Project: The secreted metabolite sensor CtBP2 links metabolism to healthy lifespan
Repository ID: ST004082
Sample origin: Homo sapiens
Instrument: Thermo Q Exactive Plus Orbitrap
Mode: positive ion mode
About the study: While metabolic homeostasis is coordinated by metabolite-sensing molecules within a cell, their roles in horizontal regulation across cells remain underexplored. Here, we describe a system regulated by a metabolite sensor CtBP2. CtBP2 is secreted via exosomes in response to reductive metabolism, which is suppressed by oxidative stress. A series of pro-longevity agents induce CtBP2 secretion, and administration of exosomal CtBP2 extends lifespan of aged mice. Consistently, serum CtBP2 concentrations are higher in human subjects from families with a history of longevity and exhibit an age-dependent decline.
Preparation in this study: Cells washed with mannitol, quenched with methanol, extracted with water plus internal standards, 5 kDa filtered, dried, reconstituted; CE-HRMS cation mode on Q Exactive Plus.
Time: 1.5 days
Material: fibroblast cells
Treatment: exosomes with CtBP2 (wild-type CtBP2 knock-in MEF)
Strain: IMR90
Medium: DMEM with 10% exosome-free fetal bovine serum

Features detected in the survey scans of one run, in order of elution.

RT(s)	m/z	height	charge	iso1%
536	121.065	3.2e4	-	-
536	137.059	1.6e4	-	-
536	181.817	1.5e4	-	-
537	803.101	1.3e5	1	19
537	302.305	9.8e4	1	24
537	182.053	5.9e4	2	18
537	175.108	2.7e4	-	-
537	184.096	2.0e4	-	-
537	396.201	1.7e4	-	-
537	157.086	1.3e4	-	-
537	394.181	1.2e4	-	-
537	182.054	6.0e4	1	11
537	373.207	1.6e4	-	-
538	182.110	7.2e4	-	-
538	347.126	1.5e4	-	-
538	366.201	1.5e4	-	-
538	370.185	1.4e4	-	-
539	69.113	2.2e4	-	-
539	84.044	1.6e4	-	-
539	147.076	8.8e4	-	-
539	130.050	3.6e4	-	-
539	363.187	3.6e4	1	13
540	189.123	6.8e4	1	8
540	306.093	1.6e4	-	-
540	357.606	1.4e4	2	25
541	361.171	1.7e4	1	20
541	141.091	1.6e4	-	-
541	137.046	1.1e5	1	5
541	69.113	3.9e4	-	-
541	406.182	1.8e4	-	-
541	401.214	1.7e4	1	21
541	268.115	1.7e4	-	-
543	382.196	1.8e4	1	19
543	113.060	1.2e4	-	-
543	141.091	1.4e4	-	-
543	157.086	1.3e4	-	-
543	306.747	1.3e4	3	38
545	659.984	4.4e4	1	15
545	132.102	3.0e4	1	6
545	371.112	2.0e4	2	30
545	371.604	1.7e4	2	30
545	111.011	1.3e4	-	-
545	218.138	1.3e4	-	-
546	198.065	5.5e4	2	14
546	377.202	1.5e4	1	17
546	239.069	1.5e4	-	-
546	137.029	1.5e4	1	18
547	134.045	9.7e4	-	-
547	168.979	4.2e4	-	-
547	181.987	3.6e4	-	-
548	148.042	2.9e4	-	-
548	116.034	2.1e4	-	-
548	119.016	1.6e4	-	-
548	136.042	1.5e4	-	-
548	372.611	1.2e4	2	25
548	135.048	1.3e5	-	-
548	73.065	5.1e4	-	-
549	74.023	4.8e4	-	-
549	558.208	1.6e4	2	51
550	158.117	2.9e4	1	9
550	234.108	2.6e4	-	-
550	117.037	1.6e4	-	-
550	130.611	1.9e4	-	-
550	137.616	1.8e4	-	-
551	393.160	1.7e4	1	24
551	405.209	1.1e5	1	15
551	667.086	2.7e4	-	-
551	450.269	2.4e4	1	30
551	322.149	1.2e4	-	-
552	365.112	1.7e4	-	-
553	214.051	7.3e4	-	-
553	427.094	3.6e4	1	15
553	407.177	3.2e4	1	16
554	191.102	2.7e4	1	10
554	194.117	2.1e4	-	-
554	222.170	1.4e4	-	-
555	278.080	1.6e4	2	18
555	164.055	1.1e5	1	5
555	447.141	9.3e4	2	38
555	320.090	3.3e4	1	13
556	111.011	1.3e4	-	-
556	405.197	2.1e4	1	17
557	235.092	2.4e4	1	10
557	118.086	1.3e5	-	-
558	454.181	9.5e4	1	20
558	430.229	1.5e4	1	17
558	141.091	1.5e4	1	13
559	331.098	1.2e4	-	-
560	466.264	6.4e4	1	23
560	130.050	2.7e4	-	-
560	218.138	1.3e4	-	-
561	182.081	1.3e5	1	9
561	157.086	1.4e4	-	-
562	391.283	2.3e4	-	-
563	419.628	1.5e4	1	21
563	392.129	1.3e4	-	-
563	215.128	1.8e4	-	-
563	141.091	1.4e4	-	-
564	69.113	4.4e4	-	-
564	659.984	3.5e4	-	-
564	330.336	1.2e4	-	-
564	423.172	2.8e4	1	18
565	435.208	4.5e4	1	18
565	113.060	1.2e4	-	-
565	468.164	3.3e4	2	36
565	239.073	1.6e4	2	18
566	167.013	3.5e4	-	-
566	77.023	1.7e4	-	-
566	101.060	1.3e4	-	-
568	437.187	2.5e4	1	24
568	271.564	2.1e4	-	-
568	141.091	1.4e4	-	-
569	168.979	4.5e4	-	-
569	164.984	3.7e4	-	-
569	136.953	1.7e4	-	-
569	137.029	1.7e4	-	-
569	180.979	1.3e4	-	-
569	182.995	1.2e4	-	-
569	141.091	1.7e4	-	-
569	347.217	1.6e4	1	15
570	753.085	6.3e4	1	20
570	449.224	4.7e4	1	17
570	263.123	4.6e4	1	11
570	86.060	4.5e4	-	-
570	291.097	2.9e4	-	-
570	450.182	1.9e4	1	17
570	313.106	3.1e4	1	10
570	476.143	2.4e4	2	36
571	279.570	2.0e4	2	25
571	249.155	1.5e4	-	-
572	364.098	1.3e4	1	13
573	182.081	7.2e4	-	-
575	61.028	7.0e4	-	-
575	84.044	1.3e4	-	-
575	307.573	3.6e4	-	-
575	472.239	2.4e4	-	-
575	326.056	1.6e4	-	-
576	307.096	5.4e4	-	-
576	318.073	1.2e4	-	-
576	298.569	3.7e4	2	36
576	309.580	1.8e4	-	-
576	173.091	1.6e4	-	-
576	76.895	1.5e4	-	-
576	262.083	1.3e4	-	-
576	231.041	1.2e4	-	-
577	84.043	7.7e4	1	5
577	766.699	4.7e4	2	59
577	484.116	4.2e4	-	-
577	84.043	2.6e4	1	13
577	339.059	2.5e4	-	-
577	242.555	1.8e4	-	-
577	306.504	1.5e4	-	-
577	320.125	1.4e4	-	-
577	243.034	1.3e4	-	-
577	339.054	8.8e4	1	16
577	295.292	6.0e4	-	-
577	319.592	5.6e4	-	-
577	130.050	4.0e4	-	-
577	310.106	3.7e4	-	-
577	613.660	3.6e4	-	-
577	76.769	3.2e4	-	-
577	319.061	1.8e4	-	-
577	289.069	1.7e4	-	-
577	624.033	1.5e4	-	-
577	295.766	1.3e4	-	-
578	309.078	9.3e4	-	-
578	275.567	4.6e4	-	-
578	177.031	3.2e4	-	-
578	130.049	3.1e4	-	-
578	307.660	2.5e4	-	-
578	179.047	2.2e4	-	-
578	306.075	2.2e4	-	-
578	269.567	1.6e4	-	-
578	84.044	6.8e4	1	5
578	132.958	5.8e4	-	-
578	262.139	5.1e4	-	-
578	334.042	4.1e4	-	-
578	278.134	3.8e4	-	-
578	263.106	1.9e4	-	-
578	179.048	1.7e4	-	-
578	221.095	1.4e4	-	-
578	233.131	1.3e4	-	-
578	409.151	1.2e4	-	-
579	150.969	7.9e4	-	-
579	134.045	2.8e4	-	-
579	118.942	1.3e4	-	-
579	66.063	1.3e4	-	-
579	307.144	6.0e4	2	23
579	315.080	3.1e4	2	28
579	294.111	2.9e4	-	-
579	84.044	2.0e4	-	-
580	246.144	3.0e4	-	-
580	295.295	1.6e4	-	-
580	248.160	2.8e4	-	-
580	119.019	1.3e4	-	-
581	232.165	3.1e4	-	-
581	216.170	1.4e4	1	17
581	495.281	1.2e4	-	-
582	205.082	3.2e4	-	-
583	219.097	2.1e4	-	-
583	180.086	1.5e4	-	-
583	141.091	1.4e4	-	-
584	113.060	1.2e4	-	-
585	164.055	1.3e5	1	5
586	111.011	1.5e4	-	-
587	527.244	1.8e4	1	29
588	494.209	2.4e4	1	18
589	169.086	1.2e4	-	-
590	118.086	1.2e5	-	-
590	182.081	5.5e4	1	9
590	233.113	2.2e4	1	10
590	180.069	1.7e4	-	-
591	69.113	4.4e4	-	-
592	141.091	1.4e4	-	-
593	301.170	1.2e4	2	29
595	314.103	5.9e4	2	24
597	235.092	3.5e4	1	10
597	141.091	1.4e4	-	-
598	221.092	2.7e4	1	13
598	531.185	2.0e4	1	24
599	113.060	1.5e4	-	-
600	303.150	5.0e4	2	33
600	605.293	1.5e4	1	34
600	84.960	3.4e4	-	-
602	221.077	9.5e4	1	7
603	284.099	1.3e5	1	9
603	566.318	2.5e4	1	25
603	248.087	7.9e4	1	9
603	249.108	7.4e4	1	11
604	194.048	1.2e5	1	6
604	249.155	1.7e4	-	-
604	385.127	1.7e4	2	33
605	321.640	1.6e4	-	-
606	281.113	2.1e4	1	13
606	642.272	1.2e4	1	25
606	622.040	1.2e4	-	-
606	238.092	1.3e5	1	8
606	150.969	8.4e4	-	-
606	113.060	1.3e4	-	-
607	118.086	1.3e5	-	-
607	120.065	2.0e4	-	-
608	251.069	5.5e4	1	8
608	180.979	1.2e4	-	-
609	141.091	1.5e4	-	-
611	262.103	2.2e4	1	14
612	69.113	4.4e4	-	-
612	481.211	2.2e4	1	31
612	241.109	1.7e4	2	24
612	252.107	6.7e4	1	11
613	659.984	9.1e4	1	10
613	137.029	1.6e4	-	-
613	141.091	1.4e4	-	-
615	234.067	2.4e4	2	24
615	99.044	1.2e4	-	-
617	263.087	6.7e4	1	10
617	274.103	1.3e4	-	-
618	295.128	2.8e4	1	16
618	323.144	5.5e4	1	12
618	248.087	1.4e4	-	-
619	118.086	1.2e5	-	-
619	375.114	2.5e4	1	15
619	249.071	3.9e4	1	9
619	262.103	2.0e4	-	-
620	288.064	2.4e4	1	13
620	221.092	5.1e4	1	13
620	113.060	1.3e4	-	-
621	118.086	1.2e5	-	-
621	132.958	4.1e4	-	-
622	168.979	4.3e4	-	-
622	77.023	1.7e4	-	-
622	136.953	1.5e4	-	-
622	218.138	1.4e4	-	-
622	152.969	1.3e4	-	-
622	170.979	1.2e4	-	-
622	157.086	1.4e4	-	-
623	204.123	1.3e4	-	-
625	290.080	1.3e4	-	-
626	76.021	1.7e4	-	-
626	179.048	5.4e4	-	-
626	320.662	2.8e4	-	-
626	748.296	1.7e4	1	31
627	395.130	3.3e4	2	27
627	296.242	2.9e4	-	-
627	340.080	2.5e4	-	-
627	162.021	1.3e4	-	-
627	130.049	1.2e4	-	-
627	132.958	2.5e4	-	-
627	84.042	1.9e4	1	12
627	311.083	1.5e4	-	-
628	179.048	6.6e4	-	-
628	262.139	4.9e4	1	15
628	76.021	4.1e4	-	-
628	292.114	2.9e4	-	-
628	84.044	2.8e4	1	9
628	76.020	2.3e4	-	-
628	149.002	2.1e4	-	-
628	84.043	2.1e4	1	11
628	308.671	1.5e4	-	-
628	311.123	1.4e4	-	-
628	221.095	1.3e4	-	-
629	84.044	4.7e4	1	5
629	233.059	3.4e4	-	-
629	68.351	2.1e4	-	-
629	162.022	1.9e4	-	-
629	77.021	1.6e4	-	-
629	132.065	1.5e4	-	-
629	439.160	1.3e4	-	-
629	278.134	3.5e4	-	-
629	246.144	3.3e4	1	22
629	296.245	2.5e4	-	-
629	583.202	2.1e4	1	12
629	263.106	1.8e4	-	-
629	216.170	1.7e4	-	-
629	130.050	1.4e4	-	-
630	308.103	8.7e4	1	12
630	248.160	3.2e4	1	14
630	294.111	2.8e4	1	16
630	324.085	2.0e4	-	-
630	280.132	1.3e4	-	-
630	84.044	1.2e4	-	-
630	164.091	4.2e4	1	6
630	264.155	1.5e4	-	-
631	118.086	1.3e5	-	-
631	87.080	4.0e4	-	-
631	233.131	1.7e4	-	-
631	264.137	1.3e4	-	-
631	308.108	8.7e4	1	13
631	158.117	2.0e4	-	-
631	222.170	1.8e4	-	-
632	290.098	1.3e4	1	19
632	232.165	3.5e4	-	-
633	249.155	1.3e4	1	18
634	322.106	4.4e4	1	15
634	141.091	1.5e4	-	-
636	335.096	1.4e4	-	-
636	141.091	1.3e4	-	-
637	74.096	5.6e4	-	-
637	344.090	2.6e4	1	19
637	113.060	1.3e4	-	-
640	195.069	6.7e4	2	13
640	304.150	1.5e4	1	13
640	147.076	1.6e4	-	-
641	483.151	3.4e4	2	46
644	343.093	6.7e4	2	27
644	456.634	1.8e4	2	43
645	268.102	1.5e5	1	9
645	113.060	1.2e4	-	-
646	364.116	3.0e4	1	16
646	206.102	1.5e4	1	11
647	278.572	1.8e4	2	34
649	118.086	1.2e5	-	-
649	141.091	1.4e4	-	-
650	203.102	1.3e4	-	-
650	69.113	4.6e4	-	-
651	141.091	1.6e4	-	-
651	168.979	3.9e4	-	-
652	378.132	4.8e4	1	14
652	178.107	1.6e4	-	-
652	87.080	3.7e4	-	-
652	323.144	3.3e4	1	11
653	379.127	8.2e4	1	14
653	364.116	4.8e4	1	12
654	380.111	3.4e4	1	14
654	366.132	4.0e4	1	16
655	201.112	1.4e4	-	-
655	392.111	7.0e4	1	18
656	320.108	1.6e4	1	19
656	493.702	1.5e4	2	48
657	478.697	1.8e4	2	49
658	113.060	1.3e4	-	-
658	294.154	4.4e4	1	12
658	298.113	1.8e4	-	-
658	306.093	1.3e4	1	19
660	204.086	2.9e4	1	10
660	134.027	7.5e4	-	-
660	141.091	1.4e4	-	-
661	358.776	2.1e4	3	39
662	537.661	5.7e4	2	40
662	380.148	2.3e4	-	-
662	132.958	2.1e4	-	-
663	280.139	1.4e4	1	18
664	88.021	7.2e4	-	-
664	135.030	5.6e4	-	-
666	73.065	5.2e4	-	-
666	504.179	1.7e4	-	-
666	237.054	1.7e4	-	-
666	141.091	1.4e4	-	-
666	104.071	1.9e4	-	-
667	219.097	1.5e4	-	-
668	268.562	2.4e4	2	19
668	168.979	5.4e4	-	-
668	132.958	2.5e4	-	-
669	251.123	4.6e4	1	10
669	221.577	2.0e4	-	-
670	399.779	4.1e4	3	53
670	599.165	2.4e4	2	43
671	410.122	1.7e4	-	-
672	141.091	1.5e4	-	-
673	460.676	9.4e4	2	42
675	132.958	2.6e4	-	-
